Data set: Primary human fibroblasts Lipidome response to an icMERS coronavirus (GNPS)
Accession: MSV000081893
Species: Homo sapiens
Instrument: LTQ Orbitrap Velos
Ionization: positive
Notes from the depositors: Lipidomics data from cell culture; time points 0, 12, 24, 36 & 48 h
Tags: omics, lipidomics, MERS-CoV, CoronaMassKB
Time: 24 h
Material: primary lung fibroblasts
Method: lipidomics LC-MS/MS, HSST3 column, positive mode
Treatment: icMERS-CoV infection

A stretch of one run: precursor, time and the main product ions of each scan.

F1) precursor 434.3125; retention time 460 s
| m/z | rel. int. |
|---|---|
| 292.259 | 211 |
| 371.330 | 56 |
| 376.319 | 468 |
| 388.266 | 318 |
| 389.275 | 999 |
| 392.315 | 331 |
| 402.190 | 55 |
| 416.349 | 178 |
| 417.236 | 225 |

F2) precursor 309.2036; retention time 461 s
| m/z | rel. int. |
|---|---|
| 123.121 | 45 |
| 195.182 | 54 |
| 209.198 | 55 |
| 233.135 | 61 |
| 235.199 | 72 |
| 237.209 | 55 |
| 239.205 | 110 |
| 245.237 | 57 |
| 249.188 | 95 |
| 251.180 | 114 |
| 263.264 | 93 |
| 267.259 | 59 |
| 273.191 | 116 |
| 277.172 | 495 |
| 291.203 | 999 |
| 292.066 | 70 |

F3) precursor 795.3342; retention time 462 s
| m/z | rel. int. |
|---|---|
| 409.360 | 237 |
| 420.480 | 126 |
| 481.503 | 124 |
| 494.382 | 117 |
| 544.427 | 138 |
| 579.599 | 133 |
| 593.598 | 109 |
| 604.661 | 118 |
| 623.494 | 138 |
| 639.178 | 233 |
| 665.387 | 270 |
| 667.041 | 144 |
| 675.484 | 126 |
| 721.786 | 336 |
| 733.572 | 118 |
| 735.649 | 265 |
| 751.393 | 227 |
| 760.514 | 183 |
| 763.441 | 488 |
| 766.617 | 139 |
| 777.547 | 999 |
| 778.586 | 291 |

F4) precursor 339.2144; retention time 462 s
| m/z | rel. int. |
|---|---|
| 163.072 | 362 |
| 233.150 | 69 |
| 245.150 | 77 |
| 263.161 | 999 |
| 309.202 | 58 |
| 339.213 | 107 |

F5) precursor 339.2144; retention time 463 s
| m/z | rel. int. |
|---|---|
| 263.209 | 999 |
| 279.250 | 48 |
| 281.214 | 43 |
| 293.233 | 62 |
| 303.228 | 54 |
| 307.226 | 89 |
| 309.253 | 116 |
| 321.243 | 343 |
| 322.332 | 44 |

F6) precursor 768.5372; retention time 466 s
| m/z | rel. int. |
|---|---|
| 333.234 | 146 |
| 393.343 | 969 |
| 485.326 | 230 |
| 586.499 | 224 |
| 606.904 | 205 |
| 627.679 | 304 |
| 638.561 | 236 |
| 646.394 | 155 |
| 656.584 | 164 |
| 687.571 | 293 |
| 694.504 | 187 |
| 697.632 | 208 |
| 709.520 | 249 |
| 710.611 | 391 |
| 719.633 | 169 |
| 733.439 | 417 |
| 736.599 | 657 |
| 737.526 | 187 |
| 750.510 | 982 |
| 751.630 | 999 |
| 752.818 | 225 |
| 759.989 | 278 |

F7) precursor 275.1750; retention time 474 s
| m/z | rel. int. |
|---|---|
| 149.031 | 114 |
| 153.074 | 66 |
| 189.152 | 47 |
| 191.154 | 54 |
| 201.161 | 52 |
| 215.209 | 143 |
| 217.118 | 248 |
| 218.117 | 71 |
| 219.093 | 999 |
| 229.232 | 161 |
| 233.161 | 169 |
| 239.166 | 41 |
| 243.113 | 84 |
| 247.234 | 222 |
| 257.166 | 735 |
| 258.195 | 62 |

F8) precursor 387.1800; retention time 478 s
| m/z | rel. int. |
|---|---|
| 105.066 | 999 |
| 119.005 | 70 |
| 127.010 | 193 |
| 145.046 | 62 |
| 233.069 | 86 |
| 245.099 | 55 |
| 263.085 | 269 |
| 265.112 | 168 |
| 281.085 | 749 |
| 369.190 | 75 |

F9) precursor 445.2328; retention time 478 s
| m/z | rel. int. |
|---|---|
| 281.353 | 63 |
| 341.234 | 62 |
| 371.204 | 125 |
| 385.284 | 104 |
| 413.171 | 65 |
| 427.359 | 243 |
| 429.225 | 999 |

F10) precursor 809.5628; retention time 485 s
| m/z | rel. int. |
|---|---|
| 376.234 | 185 |
| 412.184 | 102 |
| 416.239 | 339 |
| 422.897 | 166 |
| 434.267 | 648 |
| 519.375 | 124 |
| 529.495 | 153 |
| 531.219 | 129 |
| 533.431 | 121 |
| 545.331 | 132 |
| 547.441 | 100 |
| 607.659 | 103 |
| 624.695 | 543 |
| 679.508 | 108 |
| 689.415 | 118 |
| 751.509 | 244 |
| 763.659 | 122 |
| 765.523 | 157 |
| 777.519 | 251 |
| 791.665 | 509 |
| 792.422 | 190 |
| 809.568 | 999 |

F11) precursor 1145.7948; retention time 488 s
| m/z | rel. int. |
|---|---|
| 429.451 | 999 |
| 546.499 | 161 |
| 563.474 | 559 |
| 627.422 | 120 |
| 758.853 | 329 |
| 784.563 | 306 |
| 797.785 | 113 |
| 840.206 | 652 |
| 849.646 | 521 |
| 861.386 | 530 |
| 863.692 | 497 |
| 1014.897 | 114 |
| 1047.550 | 99 |
| 1055.913 | 208 |
| 1072.131 | 458 |
| 1072.785 | 858 |
| 1105.537 | 269 |
| 1128.840 | 295 |

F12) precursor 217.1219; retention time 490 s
| m/z | rel. int. |
|---|---|
| 95.119 | 57 |
| 97.136 | 48 |
| 133.171 | 43 |
| 135.093 | 54 |
| 149.140 | 145 |
| 155.195 | 294 |
| 158.094 | 161 |
| 159.109 | 217 |
| 161.143 | 432 |
| 170.896 | 40 |
| 173.164 | 352 |
| 175.198 | 310 |
| 176.059 | 112 |
| 185.132 | 57 |
| 189.211 | 809 |
| 199.218 | 999 |
| 199.969 | 141 |

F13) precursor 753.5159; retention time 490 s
| m/z | rel. int. |
|---|---|
| 107.898 | 41 |
| 153.069 | 48 |
| 193.232 | 57 |
| 197.141 | 45 |
| 217.115 | 51 |
| 275.164 | 52 |
| 281.731 | 44 |
| 293.175 | 82 |
| 302.179 | 58 |
| 376.259 | 589 |
| 377.261 | 999 |
| 378.264 | 577 |
| 404.248 | 43 |
| 458.092 | 48 |
| 496.466 | 51 |
| 505.944 | 44 |
| 655.863 | 53 |

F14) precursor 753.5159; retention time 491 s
| m/z | rel. int. |
|---|---|
| 376.316 | 589 |
| 377.298 | 999 |
| 378.290 | 620 |

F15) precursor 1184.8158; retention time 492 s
| m/z | rel. int. |
|---|---|
| 397.194 | 235 |
| 447.349 | 91 |
| 550.439 | 76 |
| 646.213 | 64 |
| 819.771 | 82 |
| 850.868 | 162 |
| 862.534 | 452 |
| 906.745 | 193 |
| 920.661 | 286 |
| 950.728 | 87 |
| 1007.818 | 68 |
| 1038.801 | 256 |
| 1084.863 | 247 |
| 1097.830 | 271 |
| 1127.026 | 137 |
| 1140.997 | 180 |
| 1144.658 | 238 |
| 1154.401 | 999 |
| 1164.841 | 202 |
| 1166.834 | 110 |
| 1167.832 | 447 |
| 1169.074 | 330 |

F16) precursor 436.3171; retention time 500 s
| m/z | rel. int. |
|---|---|
| 98.984 | 76 |
| 102.091 | 93 |
| 202.107 | 95 |
| 376.259 | 104 |
| 377.261 | 999 |
| 378.264 | 78 |

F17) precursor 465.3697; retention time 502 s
| m/z | rel. int. |
|---|---|
| 335.247 | 317 |
| 349.308 | 45 |
| 352.401 | 84 |
| 376.292 | 510 |
| 377.289 | 799 |
| 378.290 | 999 |
| 379.342 | 40 |
| 405.218 | 105 |
| 407.400 | 110 |
| 421.098 | 41 |
| 429.243 | 48 |
| 433.242 | 65 |
| 446.357 | 51 |
| 447.360 | 300 |
| 448.235 | 87 |

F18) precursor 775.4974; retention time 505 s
| m/z | rel. int. |
|---|---|
| 171.137 | 59 |
| 398.240 | 606 |
| 399.244 | 999 |
| 400.247 | 589 |

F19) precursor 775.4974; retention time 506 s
| m/z | rel. int. |
|---|---|
| 398.309 | 604 |
| 399.294 | 999 |
| 400.282 | 614 |
| 758.523 | 42 |

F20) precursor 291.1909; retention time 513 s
| m/z | rel. int. |
|---|---|
| 149.006 | 229 |
| 163.141 | 122 |
| 169.099 | 99 |
| 179.160 | 67 |
| 189.184 | 57 |
| 203.229 | 40 |
| 209.164 | 489 |
| 217.164 | 75 |
| 218.262 | 52 |
| 219.209 | 48 |
| 227.242 | 47 |
| 231.193 | 166 |
| 233.278 | 99 |
| 235.257 | 131 |
| 245.221 | 88 |
| 249.119 | 117 |
| 255.292 | 121 |
| 259.245 | 78 |
| 263.197 | 107 |
| 272.230 | 75 |
| 273.217 | 999 |
| 274.257 | 266 |

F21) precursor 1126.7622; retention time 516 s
| m/z | rel. int. |
|---|---|
| 303.130 | 168 |
| 463.117 | 71 |
| 638.621 | 60 |
| 644.678 | 108 |
| 750.350 | 80 |
| 836.997 | 182 |
| 845.277 | 113 |
| 855.444 | 151 |
| 887.691 | 69 |
| 907.874 | 56 |
| 1022.364 | 44 |
| 1029.444 | 212 |
| 1039.531 | 160 |
| 1068.702 | 85 |
| 1081.286 | 75 |
| 1083.427 | 76 |
| 1108.793 | 130 |
| 1109.739 | 999 |

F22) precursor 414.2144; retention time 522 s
| m/z | rel. int. |
|---|---|
| 169.163 | 84 |
| 226.280 | 85 |
| 255.196 | 105 |
| 269.288 | 99 |
| 270.175 | 93 |
| 327.127 | 143 |
| 330.383 | 86 |
| 337.382 | 90 |
| 339.414 | 79 |
| 340.311 | 118 |
| 350.405 | 98 |
| 351.355 | 138 |
| 353.398 | 123 |
| 354.322 | 153 |
| 355.319 | 100 |
| 369.420 | 94 |
| 370.325 | 111 |
| 379.363 | 403 |
| 381.370 | 83 |
| 382.298 | 183 |
| 396.414 | 955 |
| 397.278 | 999 |

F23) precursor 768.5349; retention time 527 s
| m/z | rel. int. |
|---|---|
| 240.044 | 153 |
| 259.935 | 100 |
| 308.759 | 43 |
| 376.399 | 105 |
| 377.046 | 56 |
| 383.703 | 80 |
| 393.297 | 49 |
| 394.188 | 61 |
| 448.318 | 127 |
| 575.508 | 161 |
| 654.569 | 51 |
| 751.553 | 999 |

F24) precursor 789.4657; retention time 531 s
| m/z | rel. int. |
|---|---|
| 105.070 | 112 |
| 121.064 | 80 |
| 133.085 | 58 |
| 171.137 | 50 |
| 184.073 | 44 |
| 414.205 | 999 |
| 432.215 | 161 |
| 604.535 | 164 |

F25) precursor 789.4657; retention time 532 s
| m/z | rel. int. |
|---|---|
| 414.192 | 999 |
| 603.668 | 66 |
| 604.633 | 705 |
| 771.514 | 40 |
| 772.613 | 228 |

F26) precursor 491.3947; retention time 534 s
| m/z | rel. int. |
|---|---|
| 116.048 | 999 |
| 171.182 | 74 |
| 376.280 | 727 |
| 377.301 | 56 |
| 428.466 | 43 |
| 431.273 | 117 |
| 433.383 | 101 |
| 445.190 | 50 |
| 459.337 | 113 |
| 473.307 | 295 |
| 474.353 | 70 |
| 483.044 | 193 |

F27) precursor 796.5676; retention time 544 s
| m/z | rel. int. |
|---|---|
| 378.404 | 209 |
| 393.395 | 213 |
| 421.419 | 652 |
| 456.313 | 300 |
| 516.520 | 353 |
| 536.303 | 208 |
| 611.679 | 353 |
| 679.909 | 309 |
| 707.705 | 375 |
| 709.682 | 198 |
| 711.552 | 246 |
| 716.207 | 257 |
| 726.065 | 504 |
| 733.423 | 249 |
| 738.435 | 214 |
| 748.289 | 204 |
| 761.594 | 270 |
| 764.522 | 465 |
| 765.456 | 274 |
| 778.633 | 879 |
| 779.642 | 999 |
| 781.624 | 360 |

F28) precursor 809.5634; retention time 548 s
| m/z | rel. int. |
|---|---|
| 398.295 | 101 |
| 413.271 | 84 |
| 495.491 | 81 |
| 520.025 | 84 |
| 525.352 | 124 |
| 565.392 | 81 |
| 577.307 | 96 |
| 579.514 | 94 |
| 624.632 | 999 |
| 697.467 | 95 |
| 721.490 | 109 |
| 722.707 | 199 |
| 735.630 | 168 |
| 745.333 | 91 |
| 749.272 | 79 |
| 751.577 | 112 |
| 759.604 | 87 |
| 765.434 | 179 |
| 773.500 | 104 |
| 777.455 | 335 |
| 791.496 | 425 |
| 792.596 | 249 |

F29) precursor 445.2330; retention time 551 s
| m/z | rel. int. |
|---|---|
| 371.235 | 65 |
| 413.292 | 42 |
| 427.315 | 151 |
| 428.337 | 79 |
| 429.119 | 999 |

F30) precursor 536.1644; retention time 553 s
| m/z | rel. int. |
|---|---|
| 149.044 | 627 |
| 167.055 | 173 |
| 221.084 | 110 |
| 223.063 | 90 |
| 225.042 | 66 |
| 239.094 | 69 |
| 281.050 | 590 |
| 299.061 | 999 |
| 326.964 | 75 |
| 341.017 | 82 |
| 344.975 | 315 |
| 359.028 | 158 |
| 415.035 | 277 |
